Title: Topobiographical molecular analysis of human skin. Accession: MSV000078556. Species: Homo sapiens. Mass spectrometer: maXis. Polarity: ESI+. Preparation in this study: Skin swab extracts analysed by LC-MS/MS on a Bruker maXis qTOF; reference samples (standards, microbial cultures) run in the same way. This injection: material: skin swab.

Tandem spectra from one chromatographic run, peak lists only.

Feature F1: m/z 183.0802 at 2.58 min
m/z 93.0638 , 9 | 94.9917 , 9 | 95.0486 , 20 | 97.9697 , 14 | 110.0356 , 12 | 117.9751 , 9 | 123.0437 , 100 | 125.0228 , 14 | 126.9704 , 10 | 127.0399 , 10 | 127.0764 , 9 | 140.0471 , 29 | 147.0836 , 9 | 155.0699 , 47 | 167.1120 , 9 | 170.0576 , 16 | 171.0614 , 16 | 181.0854 , 18

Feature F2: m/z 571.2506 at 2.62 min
m/z 153.0569 , 10 | 156.0461 , 8 | 167.0715 , 10 | 181.0498 , 100 | 182.0522 , 14 | 211.0969 , 8 | 229.1051 , 8 | 267.0821 , 8 | 319.1174 , 15 | 320.1251 , 11 | 337.1075 , 35 | 343.1053 , 34 | 344.1019 , 8 | 344.1951 , 8 | 365.1356 , 12 | 502.3976 , 9 | 532.3317 , 8 | 569.1769 , 10

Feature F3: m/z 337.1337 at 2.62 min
m/z 105.0314 , 100 | 121.0390 , 47 | 171.1031 , 49 | 181.0775 , 51 | 185.0495 , 47 | 192.0556 , 47 | 196.0966 , 53 | 204.0974 , 84 | 205.0928 , 51 | 215.1200 , 51 | 219.0874 , 49 | 231.0621 , 51 | 250.1009 , 47 | 256.0915 , 49 | 292.0305 , 51 | 321.1438 , 71 | 333.1421 , 51 | 335.1533 , 78

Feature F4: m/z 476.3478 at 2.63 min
m/z 131.0692 , 3 | 133.0857 , 25 | 134.0894 , 2 | 175.0986 , 3 | 177.1117 , 17 | 178.1170 , 5 | 219.1249 , 2 | 221.1385 , 9 | 265.1651 , 8 | 283.1747 , 3 | 309.1912 , 4 | 327.2014 , 2 | 353.2143 , 4 | 371.2261 , 4 | 415.2552 , 4 | 459.2806 , 100 | 460.2831 , 22 | 461.2866 , 5

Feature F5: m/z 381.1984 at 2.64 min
m/z 80.0972 , 39 | 95.0551 , 39 | 106.0485 , 39 | 121.0409 , 100 | 139.0491 , 56 | 153.0553 , 41 | 202.1027 , 46 | 205.0927 , 46 | 231.1030 , 42 | 232.1362 , 41 | 233.0701 , 47 | 280.1534 , 46 | 283.0828 , 51 | 294.1236 , 41 | 337.1772 , 42 | 361.0201 , 53 | 363.1597 , 76 | 364.1581 , 54

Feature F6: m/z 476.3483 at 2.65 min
m/z 133.0858 , 23 | 134.0888 , 3 | 177.1123 , 21 | 178.1153 , 3 | 219.1210 , 2 | 221.1391 , 11 | 265.1653 , 6 | 279.1376 , 3 | 309.1934 , 4 | 327.2050 , 4 | 353.2152 , 3 | 371.2283 , 5 | 415.2555 , 4 | 441.2668 , 2 | 459.2797 , 100 | 460.2820 , 25 | 461.2863 , 5

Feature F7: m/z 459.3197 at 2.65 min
m/z 119.0508 , 6 | 133.0862 , 100 | 134.0916 , 15 | 175.0984 , 22 | 177.1109 , 58 | 179.1190 , 8 | 195.0844 , 7 | 221.1397 , 14 | 229.1199 , 8 | 239.1511 , 9 | 265.1609 , 25 | 267.1012 , 6 | 371.2264 , 13 | 372.2294 , 7 | 402.2570 , 6 | 415.2504 , 7 | 441.2578 , 7 | 457.2074 , 7

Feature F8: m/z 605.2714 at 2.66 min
m/z 134.0632 , 25 | 249.1095 , 35 | 251.1130 , 32 | 265.1440 , 52 | 267.1151 , 27 | 267.1598 , 44 | 269.1249 , 33 | 295.1556 , 28 | 337.1130 , 35 | 365.1350 , 100 | 443.2464 , 35 | 474.1734 , 25 | 518.1700 , 25 | 543.0408 , 32 | 590.6403 , 31 | 602.2082 , 57 | 602.7075 , 32 | 603.2052 , 67

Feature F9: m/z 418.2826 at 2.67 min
m/z 99.0271 , 7 | 101.0042 , 7 | 101.0423 , 10 | 103.0217 , 11 | 123.0427 , 9 | 145.0666 , 29 | 147.0460 , 56 | 189.0936 , 18 | 191.0717 , 7 | 233.1186 , 14 | 235.0990 , 29 | 277.1472 , 19 | 321.1733 , 8 | 323.1506 , 10 | 365.1997 , 100 | 366.2030 , 22 | 367.1922 , 13 | 387.1411 , 7

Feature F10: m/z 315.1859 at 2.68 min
m/z 105.0339 , 30 | 107.0504 , 9 | 117.0686 , 10 | 132.0612 , 6 | 141.0725 , 6 | 149.0597 , 62 | 153.0715 , 5 | 161.0938 , 6 | 165.0680 , 9 | 199.0739 , 10 | 211.0748 , 31 | 225.0893 , 12 | 237.0885 , 9 | 241.0865 , 7 | 279.1376 , 100 | 280.1394 , 17 | 281.1455 , 6 | 297.1453 , 8

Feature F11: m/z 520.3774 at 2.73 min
m/z 133.0863 , 24 | 177.1118 , 23 | 219.1030 , 4 | 221.1382 , 17 | 239.1495 , 2 | 265.1643 , 8 | 283.1723 , 3 | 309.1892 , 4 | 327.2017 , 2 | 353.2182 , 4 | 354.2191 , 3 | 397.2415 , 2 | 415.2549 , 7 | 459.2820 , 5 | 485.2886 , 3 | 503.3063 , 100 | 504.3111 , 31 | 505.3148 , 8

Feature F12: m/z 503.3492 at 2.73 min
m/z 131.0711 , 5 | 133.0854 , 100 | 134.0868 , 8 | 135.0936 , 8 | 175.0395 , 6 | 175.0967 , 9 | 177.1128 , 65 | 178.1145 , 6 | 219.1222 , 8 | 221.1386 , 34 | 265.1641 , 13 | 283.1760 , 7 | 309.1929 , 17 | 311.2069 , 5 | 327.2061 , 6 | 353.2160 , 7 | 415.2590 , 11 | 459.2817 , 10

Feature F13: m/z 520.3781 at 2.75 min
m/z 133.0850 , 24 | 177.1117 , 16 | 178.1138 , 3 | 207.0651 , 2 | 221.1372 , 11 | 239.1483 , 3 | 265.1654 , 7 | 309.1918 , 7 | 317.1081 , 3 | 327.1982 , 3 | 337.1033 , 4 | 353.2194 , 5 | 371.2262 , 3 | 415.2554 , 3 | 459.2805 , 10 | 503.3071 , 100 | 504.3116 , 24 | 505.3073 , 9

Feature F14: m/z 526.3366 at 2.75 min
m/z 97.0392 , 47 | 109.0651 , 39 | 137.0587 , 47 | 197.0142 , 39 | 207.0636 , 81 | 219.1005 , 76 | 221.0126 , 53 | 225.0756 , 82 | 231.1469 , 39 | 303.0906 , 100 | 303.2844 , 45 | 305.1021 , 40 | 312.0899 , 40 | 359.0865 , 42 | 394.1166 , 40 | 491.9756 , 42 | 499.6743 , 40 | 524.3074 , 52

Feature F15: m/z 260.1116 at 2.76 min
m/z 107.0851 , 28 | 143.1059 , 40 | 146.9801 , 29 | 155.1013 , 32 | 161.0957 , 43 | 179.1034 , 39 | 183.1001 , 48 | 183.1434 , 35 | 189.0614 , 30 | 189.0887 , 29 | 192.1411 , 29 | 197.0556 , 28 | 207.1010 , 95 | 209.1564 , 100 | 223.1288 , 37 | 225.1123 , 74 | 243.1243 , 88 | 258.2529 , 28

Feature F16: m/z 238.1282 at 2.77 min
m/z 98.9700 , 7 | 102.0435 , 7 | 103.0549 , 38 | 105.0330 , 13 | 105.9953 , 6 | 118.0615 , 7 | 120.0816 , 100 | 121.0822 , 10 | 129.0625 , 6 | 139.0560 , 9 | 163.0764 , 13 | 166.0868 , 20 | 175.0395 , 7 | 187.0383 , 7 | 189.0927 , 7 | 192.1015 , 48 | 193.1084 , 7 | 207.0710 , 7

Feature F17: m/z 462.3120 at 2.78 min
m/z 101.0501 , 8 | 103.0216 , 7 | 145.0666 , 13 | 146.0712 , 7 | 147.0473 , 62 | 148.0494 , 17 | 189.0957 , 21 | 191.0732 , 29 | 192.0752 , 7 | 235.1011 , 28 | 267.1597 , 10 | 279.1230 , 11 | 280.1332 , 9 | 367.1790 , 7 | 368.1797 , 7 | 409.2254 , 100 | 410.2293 , 26 | 411.2282 , 15

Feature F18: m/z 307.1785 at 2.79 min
m/z 107.0809 , 82 | 127.0377 , 74 | 135.1289 , 100 | 149.0918 , 100 | 159.0882 , 82 | 177.0575 , 78 | 192.0556 , 78 | 208.0609 , 82 | 214.1423 , 82 | 230.0689 , 82 | 237.0174 , 85 | 253.0593 , 78 | 277.1400 , 82 | 279.0763 , 82 | 283.0394 , 85 | 288.0958 , 89 | 289.1327 , 82 | 292.1086 , 82

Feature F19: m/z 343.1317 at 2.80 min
m/z 97.0259 , 4 | 105.0332 , 18 | 106.0384 , 4 | 108.0197 , 3 | 110.0351 , 2 | 125.0218 , 3 | 127.0384 , 2 | 140.0470 , 5 | 153.0534 , 3 | 155.0682 , 5 | 163.0757 , 43 | 164.0777 , 7 | 181.0497 , 100 | 182.0541 , 13 | 185.1655 , 4 | 199.0596 , 8 | 200.0609 , 2 | 325.0926 , 16

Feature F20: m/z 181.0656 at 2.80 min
m/z 93.0696 , 16 | 97.0666 , 19 | 97.9680 , 26 | 107.0110 , 18 | 107.0882 , 20 | 110.0368 , 31 | 121.1022 , 25 | 123.0073 , 44 | 125.0590 , 27 | 132.0498 , 17 | 137.0191 , 17 | 139.0349 , 16 | 142.0281 , 26 | 146.0559 , 18 | 150.0669 , 18 | 153.0561 , 100 | 159.0231 , 17 | 171.0656 , 48

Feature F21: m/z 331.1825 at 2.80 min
m/z 105.0333 , 26 | 115.0544 , 12 | 137.0584 , 10 | 149.0597 , 100 | 150.0645 , 11 | 151.0741 , 17 | 167.0833 , 12 | 178.0759 , 12 | 181.0531 , 11 | 181.0629 , 15 | 189.0923 , 11 | 207.1034 , 11 | 227.1131 , 13 | 255.1022 , 18 | 285.1107 , 27 | 287.1290 , 29 | 288.1328 , 12 | 313.1405 , 16

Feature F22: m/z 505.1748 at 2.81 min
m/z 163.0751 , 32 | 181.0517 , 50 | 182.0526 , 41 | 183.0573 , 50 | 201.0123 , 32 | 213.1804 , 31 | 226.0069 , 29 | 249.1397 , 41 | 273.0240 , 45 | 283.1440 , 60 | 338.0870 , 29 | 343.1889 , 31 | 390.1793 , 39 | 400.2023 , 33 | 435.2256 , 32 | 439.1207 , 37 | 502.1210 , 100 | 503.1360 , 50

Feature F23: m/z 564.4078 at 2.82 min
m/z 131.0706 , 3 | 133.0858 , 20 | 177.1127 , 18 | 178.1152 , 3 | 221.1374 , 10 | 265.1636 , 8 | 309.1884 , 7 | 327.2012 , 2 | 337.1033 , 3 | 353.2175 , 5 | 371.2313 , 2 | 397.2412 , 3 | 441.2693 , 2 | 503.3082 , 4 | 504.3074 , 2 | 547.3323 , 100 | 548.3358 , 29 | 549.3375 , 6

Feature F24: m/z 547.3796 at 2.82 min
m/z 131.0698 , 8 | 133.0859 , 90 | 175.0950 , 9 | 177.1122 , 100 | 178.1171 , 9 | 219.1233 , 10 | 221.1403 , 36 | 223.1521 , 6 | 265.1667 , 13 | 283.1751 , 14 | 309.1900 , 12 | 327.2038 , 10 | 337.1053 , 8 | 397.2454 , 15 | 415.2510 , 9 | 441.2755 , 9 | 459.2809 , 15 | 503.3015 , 15

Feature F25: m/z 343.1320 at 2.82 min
m/z 81.0682 , 5 | 105.0330 , 38 | 123.0095 , 5 | 155.0686 , 6 | 161.0578 , 4 | 162.0661 , 4 | 163.0750 , 100 | 164.0764 , 7 | 165.0743 , 4 | 181.0497 , 71 | 182.0511 , 10 | 199.0615 , 5 | 207.1422 , 4 | 225.1076 , 4 | 247.1415 , 4 | 316.1492 , 4 | 325.0908 , 14 | 341.1861 , 8

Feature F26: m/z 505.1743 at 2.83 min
m/z 80.0937 , 16 | 107.0891 , 18 | 110.0348 , 16 | 133.1010 , 43 | 135.0795 , 18 | 137.0944 , 25 | 165.1176 , 18 | 191.1457 , 52 | 209.1519 , 100 | 210.1576 , 38 | 224.1128 , 18 | 261.0789 , 18 | 265.1341 , 17 | 281.1027 , 16 | 317.1292 , 17 | 401.2610 , 16 | 461.0268 , 19 | 475.7681 , 18

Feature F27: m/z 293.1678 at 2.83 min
m/z 152.1179 , 31 | 181.0400 , 34 | 183.0726 , 36 | 189.0384 , 39 | 205.0928 , 34 | 207.0592 , 35 | 213.0875 , 35 | 217.1583 , 32 | 222.1024 , 32 | 233.0696 , 96 | 249.1190 , 31 | 251.0784 , 81 | 271.0703 , 35 | 277.0976 , 68 | 279.0697 , 31 | 285.1588 , 100 | 291.1205 , 40 | 291.2052 , 31

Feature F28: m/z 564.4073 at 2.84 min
m/z 131.0738 , 5 | 133.0862 , 17 | 177.1108 , 11 | 221.1375 , 10 | 265.1649 , 8 | 267.1609 , 7 | 309.1889 , 6 | 327.1982 , 4 | 337.1056 , 11 | 353.2180 , 5 | 354.2262 , 7 | 365.1350 , 4 | 441.2692 , 6 | 459.2791 , 5 | 460.2821 , 5 | 503.3090 , 8 | 547.3329 , 100 | 548.3364 , 27

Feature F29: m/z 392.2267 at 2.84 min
m/z 93.0696 , 7 | 137.0593 , 18 | 153.0652 , 8 | 160.0595 , 24 | 166.1207 , 8 | 172.0600 , 22 | 186.0810 , 13 | 187.0792 , 19 | 188.0539 , 10 | 189.0597 , 18 | 200.1022 , 8 | 260.1499 , 100 | 261.1541 , 26 | 263.1068 , 9 | 279.1993 , 8 | 317.0868 , 9 | 328.1208 , 8 | 361.1557 , 10

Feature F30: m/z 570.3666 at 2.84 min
m/z 107.0501 , 16 | 121.0692 , 10 | 138.0544 , 11 | 165.0538 , 9 | 167.0760 , 13 | 179.0688 , 9 | 182.0899 , 10 | 183.0651 , 10 | 201.0273 , 13 | 262.1144 , 9 | 284.1276 , 12 | 361.1656 , 100 | 362.1674 , 15 | 365.1365 , 16 | 373.0563 , 10 | 436.2507 , 10 | 440.1338 , 11 | 568.1870 , 11
